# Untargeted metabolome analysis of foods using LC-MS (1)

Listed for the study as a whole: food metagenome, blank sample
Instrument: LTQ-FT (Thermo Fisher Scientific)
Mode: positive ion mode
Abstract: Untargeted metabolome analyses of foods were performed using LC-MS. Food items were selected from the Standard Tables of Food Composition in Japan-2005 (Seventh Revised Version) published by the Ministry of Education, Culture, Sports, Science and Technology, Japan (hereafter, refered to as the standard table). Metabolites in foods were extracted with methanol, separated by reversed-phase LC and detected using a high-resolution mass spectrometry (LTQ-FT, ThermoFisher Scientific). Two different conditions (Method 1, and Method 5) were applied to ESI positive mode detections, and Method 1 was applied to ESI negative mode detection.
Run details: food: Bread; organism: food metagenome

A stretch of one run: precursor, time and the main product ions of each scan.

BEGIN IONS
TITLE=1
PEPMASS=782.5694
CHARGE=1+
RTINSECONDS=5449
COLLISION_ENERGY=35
375.730 15
431.254 15
474.489 11
478.404 19
496.546 12
500.709 14
501.350 60
504.455 19
537.986 21
544.654 100
599.427 19
724.740 55
744.916 20
748.816 18
END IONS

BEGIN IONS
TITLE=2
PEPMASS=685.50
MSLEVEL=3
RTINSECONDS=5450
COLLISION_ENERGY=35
264.225 18
502.619 47
517.207 4
626.488 100
END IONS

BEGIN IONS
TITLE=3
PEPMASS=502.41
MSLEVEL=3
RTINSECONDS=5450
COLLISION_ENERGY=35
443.308 100
444.375 25
END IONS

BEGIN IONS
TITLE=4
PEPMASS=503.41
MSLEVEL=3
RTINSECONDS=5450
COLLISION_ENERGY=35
182.153 7
308.448 6
443.644 13
444.432 100
END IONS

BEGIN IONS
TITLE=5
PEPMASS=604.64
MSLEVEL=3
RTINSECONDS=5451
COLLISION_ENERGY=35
199.120 30
214.062 26
223.173 18
234.346 19
249.319 19
250.191 26
264.281 66
267.344 27
274.250 46
301.477 14
304.709 26
321.643 24
322.433 19
530.665 100
END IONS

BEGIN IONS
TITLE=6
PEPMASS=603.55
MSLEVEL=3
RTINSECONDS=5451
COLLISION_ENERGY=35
171.503 32
180.880 24
267.470 100
511.286 49
529.611 32
END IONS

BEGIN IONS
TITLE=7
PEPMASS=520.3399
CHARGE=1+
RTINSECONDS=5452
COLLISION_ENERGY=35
184.045 20
502.457 100
503.434 45
END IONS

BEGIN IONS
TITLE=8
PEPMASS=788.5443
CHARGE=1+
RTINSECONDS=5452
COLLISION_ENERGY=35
603.488 100
604.528 63
690.526 4
END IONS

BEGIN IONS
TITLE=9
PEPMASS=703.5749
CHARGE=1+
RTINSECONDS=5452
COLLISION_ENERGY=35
422.376 5
499.276 14
535.491 5
543.502 93
544.560 28
558.472 7
563.489 14
564.654 42
627.542 7
643.875 8
669.029 5
686.574 100
687.635 84
END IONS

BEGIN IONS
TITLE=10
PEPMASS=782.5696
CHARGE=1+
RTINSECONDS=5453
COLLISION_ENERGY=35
262.149 100
278.695 29
478.786 42
479.391 48
496.330 33
503.553 39
518.387 35
520.199 42
526.712 98
598.936 39
613.586 35
698.671 35
721.601 35
745.542 85
END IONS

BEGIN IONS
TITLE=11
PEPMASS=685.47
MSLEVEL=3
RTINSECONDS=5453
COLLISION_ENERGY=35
236.348 7
626.377 100
667.882 6
END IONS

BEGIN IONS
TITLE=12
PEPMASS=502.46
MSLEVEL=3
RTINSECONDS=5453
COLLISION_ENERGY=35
162.985 5
443.255 100
444.421 52
END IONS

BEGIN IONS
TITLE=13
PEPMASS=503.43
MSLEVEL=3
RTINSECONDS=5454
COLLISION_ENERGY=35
443.707 34
444.409 100
END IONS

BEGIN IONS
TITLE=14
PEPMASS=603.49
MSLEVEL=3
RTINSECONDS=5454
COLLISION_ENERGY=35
189.033 14
203.318 9
245.536 10
247.227 9
249.381 21
263.287 49
265.225 100
267.718 8
319.400 40
341.339 46
437.354 7
529.667 28
542.104 7
547.652 19
END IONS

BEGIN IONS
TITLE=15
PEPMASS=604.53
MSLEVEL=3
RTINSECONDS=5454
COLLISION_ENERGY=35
215.259 29
235.089 29
245.182 26
247.317 48
263.255 93
264.922 81
266.180 42
268.696 26
283.518 24
306.022 30
319.489 87
323.469 25
341.935 100
404.619 26
END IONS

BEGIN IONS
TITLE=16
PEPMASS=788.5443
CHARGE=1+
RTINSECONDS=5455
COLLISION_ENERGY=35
603.502 100
END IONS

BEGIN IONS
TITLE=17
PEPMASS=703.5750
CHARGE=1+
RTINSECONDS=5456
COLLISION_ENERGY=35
347.370 7
543.423 54
544.411 8
563.489 29
564.565 7
686.464 100
687.568 27
END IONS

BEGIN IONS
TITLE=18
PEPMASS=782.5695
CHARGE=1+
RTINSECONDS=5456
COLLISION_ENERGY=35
364.412 56
405.107 17
447.260 22
478.409 49
501.469 42
502.542 22
505.494 100
526.780 32
531.192 50
555.363 29
600.596 31
683.785 54
723.754 22
724.713 33
END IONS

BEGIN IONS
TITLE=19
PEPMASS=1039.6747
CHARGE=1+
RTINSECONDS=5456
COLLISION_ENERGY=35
502.326 23
520.416 100
534.252 7
623.351 15
980.933 4
END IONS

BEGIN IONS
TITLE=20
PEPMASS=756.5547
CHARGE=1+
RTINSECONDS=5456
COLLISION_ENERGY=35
321.062 35
478.563 25
501.371 39
519.386 40
533.614 35
618.828 33
641.621 59
689.513 32
696.412 100
697.372 52
707.519 35
722.081 30
743.774 53
END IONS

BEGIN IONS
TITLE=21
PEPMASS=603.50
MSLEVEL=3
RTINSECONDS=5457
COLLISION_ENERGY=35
177.146 10
234.887 11
245.331 15
247.322 28
263.217 39
265.146 100
267.009 27
283.240 9
285.360 16
291.413 8
300.976 6
321.446 12
341.300 31
529.592 43
END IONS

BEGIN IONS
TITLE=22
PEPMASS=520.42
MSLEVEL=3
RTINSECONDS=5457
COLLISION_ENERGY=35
502.460 100
END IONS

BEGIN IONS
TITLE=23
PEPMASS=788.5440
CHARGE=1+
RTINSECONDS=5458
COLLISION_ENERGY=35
603.585 100
END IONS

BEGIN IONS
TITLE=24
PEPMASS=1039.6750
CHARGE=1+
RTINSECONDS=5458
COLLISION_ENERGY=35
502.522 29
520.431 100
534.480 4
623.293 9
END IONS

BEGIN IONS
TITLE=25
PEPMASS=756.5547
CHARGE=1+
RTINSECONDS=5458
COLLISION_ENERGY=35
478.080 14
547.036 100
556.783 30
616.432 26
END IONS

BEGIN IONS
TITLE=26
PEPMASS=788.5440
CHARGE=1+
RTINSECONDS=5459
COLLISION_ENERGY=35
603.349 9
604.505 36
605.533 100
772.486 5
END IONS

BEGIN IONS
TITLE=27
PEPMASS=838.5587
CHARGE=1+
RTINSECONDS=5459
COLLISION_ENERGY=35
351.016 4
653.508 100
740.752 4
END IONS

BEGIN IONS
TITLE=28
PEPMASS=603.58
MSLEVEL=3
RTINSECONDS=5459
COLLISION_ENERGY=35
175.500 13
231.470 14
245.240 34
247.282 47
263.229 69
265.281 100
267.036 58
283.034 16
319.440 17
341.251 22
403.467 12
511.571 26
529.512 57
547.713 17
END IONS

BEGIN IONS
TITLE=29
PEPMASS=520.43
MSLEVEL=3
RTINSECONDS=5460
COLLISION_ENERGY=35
184.066 16
502.361 100
END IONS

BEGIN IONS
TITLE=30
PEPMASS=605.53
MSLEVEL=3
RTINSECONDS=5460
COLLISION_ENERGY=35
195.102 77
264.866 28
306.296 52
341.432 56
342.597 37
375.729 100
383.633 23
407.344 16
529.816 31
END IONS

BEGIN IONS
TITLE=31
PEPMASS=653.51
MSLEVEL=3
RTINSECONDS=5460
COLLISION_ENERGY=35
167.044 20
451.612 100
END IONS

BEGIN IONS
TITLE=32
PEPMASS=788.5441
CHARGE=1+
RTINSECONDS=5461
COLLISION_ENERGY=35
603.576 100
END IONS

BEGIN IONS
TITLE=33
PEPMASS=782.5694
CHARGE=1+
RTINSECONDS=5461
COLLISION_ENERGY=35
262.114 100
344.276 30
478.697 21
499.486 12
500.499 18
504.667 19
518.244 54
526.539 21
554.869 10
654.527 54
664.313 35
683.801 9
747.380 16
764.555 23
END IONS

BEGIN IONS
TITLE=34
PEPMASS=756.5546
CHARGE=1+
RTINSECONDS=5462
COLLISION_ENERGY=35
305.021 46
383.680 10
469.514 10
478.357 30
496.244 16
518.377 10
570.578 10
614.567 100
615.589 91
670.680 14
671.580 13
681.321 10
728.509 23
738.826 15
END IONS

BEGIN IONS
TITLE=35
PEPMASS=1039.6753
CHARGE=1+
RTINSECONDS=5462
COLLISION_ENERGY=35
502.489 32
520.350 100
534.467 6
623.336 8
END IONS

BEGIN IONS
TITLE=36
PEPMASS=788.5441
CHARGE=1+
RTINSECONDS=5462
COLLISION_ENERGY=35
603.543 11
604.587 18
605.527 100
END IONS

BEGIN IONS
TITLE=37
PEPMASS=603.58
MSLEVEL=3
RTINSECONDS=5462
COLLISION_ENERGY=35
203.167 15
213.116 18
229.381 17
243.283 12
245.336 17
247.223 14
263.196 56
265.292 100
267.404 11
319.490 33
321.138 20
341.443 10
445.554 10
529.582 47
END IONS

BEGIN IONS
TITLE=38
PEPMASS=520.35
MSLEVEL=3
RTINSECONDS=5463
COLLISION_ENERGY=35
183.964 13
190.325 4
191.526 5
502.524 100
END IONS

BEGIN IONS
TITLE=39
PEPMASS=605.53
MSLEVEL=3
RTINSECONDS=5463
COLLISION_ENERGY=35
176.206 29
263.125 35
265.323 48
266.377 34
319.246 24
321.434 96
513.984 100
531.663 99
END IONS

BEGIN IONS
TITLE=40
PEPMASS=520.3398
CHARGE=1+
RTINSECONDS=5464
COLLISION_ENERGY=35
184.119 16
502.399 100
END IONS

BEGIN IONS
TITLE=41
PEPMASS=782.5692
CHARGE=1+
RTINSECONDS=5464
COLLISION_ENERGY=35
262.019 44
500.656 46
502.502 72
518.262 100
522.843 42
525.509 49
599.699 78
663.184 20
725.469 61
729.354 19
737.450 44
747.217 30
755.602 23
764.995 41
END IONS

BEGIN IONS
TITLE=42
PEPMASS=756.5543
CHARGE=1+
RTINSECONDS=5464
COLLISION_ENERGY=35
456.329 59
500.404 84
503.222 13
601.229 36
607.742 24
614.336 39
615.401 13
635.558 100
670.744 42
675.857 25
695.401 36
713.514 23
725.306 28
738.699 16
END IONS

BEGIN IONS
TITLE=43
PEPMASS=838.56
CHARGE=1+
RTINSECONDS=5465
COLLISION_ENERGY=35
653.610 100
END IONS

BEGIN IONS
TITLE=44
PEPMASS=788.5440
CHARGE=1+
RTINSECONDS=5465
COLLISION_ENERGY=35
603.577 19
604.586 30
605.509 100
END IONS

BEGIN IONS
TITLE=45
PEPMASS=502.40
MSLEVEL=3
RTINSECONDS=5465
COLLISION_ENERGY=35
443.272 100
END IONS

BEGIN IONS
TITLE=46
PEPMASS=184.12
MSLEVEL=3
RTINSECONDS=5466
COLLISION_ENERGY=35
60.083 25
85.983 100
125.089 68
END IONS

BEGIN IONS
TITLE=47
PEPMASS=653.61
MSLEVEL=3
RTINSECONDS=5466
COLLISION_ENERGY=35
310.616 56
351.063 49
385.575 100
485.165 91
END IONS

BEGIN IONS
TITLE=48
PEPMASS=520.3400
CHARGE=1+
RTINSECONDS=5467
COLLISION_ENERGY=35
184.083 17
502.424 100
END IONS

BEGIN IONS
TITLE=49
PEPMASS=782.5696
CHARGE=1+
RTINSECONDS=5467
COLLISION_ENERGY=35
243.949 17
262.252 100
407.232 23
500.399 45
518.345 31
522.324 22
526.350 41
579.638 47
582.674 16
585.485 18
599.413 34
664.938 24
733.534 20
764.630 17
END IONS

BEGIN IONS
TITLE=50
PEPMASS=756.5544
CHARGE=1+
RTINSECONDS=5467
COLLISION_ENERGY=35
478.507 58
496.197 25
518.598 48
526.818 16
535.595 25
605.370 34
614.162 58
614.809 57
615.455 100
659.576 23
697.040 45
700.132 19
713.241 46
738.603 97
END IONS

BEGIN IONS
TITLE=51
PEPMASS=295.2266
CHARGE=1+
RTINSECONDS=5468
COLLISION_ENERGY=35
277.155 100
END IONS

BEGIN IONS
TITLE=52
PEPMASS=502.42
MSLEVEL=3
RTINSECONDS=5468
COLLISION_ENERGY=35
443.240 100
END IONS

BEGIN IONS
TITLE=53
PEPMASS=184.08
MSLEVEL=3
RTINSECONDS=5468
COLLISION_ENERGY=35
85.927 100
124.918 45
166.083 9
END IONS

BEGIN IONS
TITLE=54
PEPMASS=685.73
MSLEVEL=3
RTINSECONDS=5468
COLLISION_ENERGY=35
250.341 11
256.494 13
502.288 100
503.048 26
553.226 13
626.319 88
639.619 57
667.620 8
END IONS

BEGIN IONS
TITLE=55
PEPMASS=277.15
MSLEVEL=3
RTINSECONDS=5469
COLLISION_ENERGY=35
120.984 20
135.037 47
149.027 54
161.056 33
163.072 50
175.122 28
177.085 24
189.027 19
207.107 30
221.155 49
231.192 33
235.183 39
241.185 84
259.306 100
END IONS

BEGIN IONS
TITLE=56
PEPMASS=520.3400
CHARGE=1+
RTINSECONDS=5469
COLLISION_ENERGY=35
184.078 16
502.442 100
END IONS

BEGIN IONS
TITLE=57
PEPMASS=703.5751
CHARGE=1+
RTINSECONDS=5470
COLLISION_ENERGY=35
685.513 100
END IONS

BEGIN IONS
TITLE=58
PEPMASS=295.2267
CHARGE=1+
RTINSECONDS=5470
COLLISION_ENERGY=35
277.188 100
END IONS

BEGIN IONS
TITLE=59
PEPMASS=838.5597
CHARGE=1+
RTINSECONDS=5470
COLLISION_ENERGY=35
341.362 4
549.547 7
653.578 100
END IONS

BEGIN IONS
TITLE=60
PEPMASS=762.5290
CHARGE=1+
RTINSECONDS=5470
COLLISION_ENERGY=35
577.483 100
744.791 7
745.510 9
END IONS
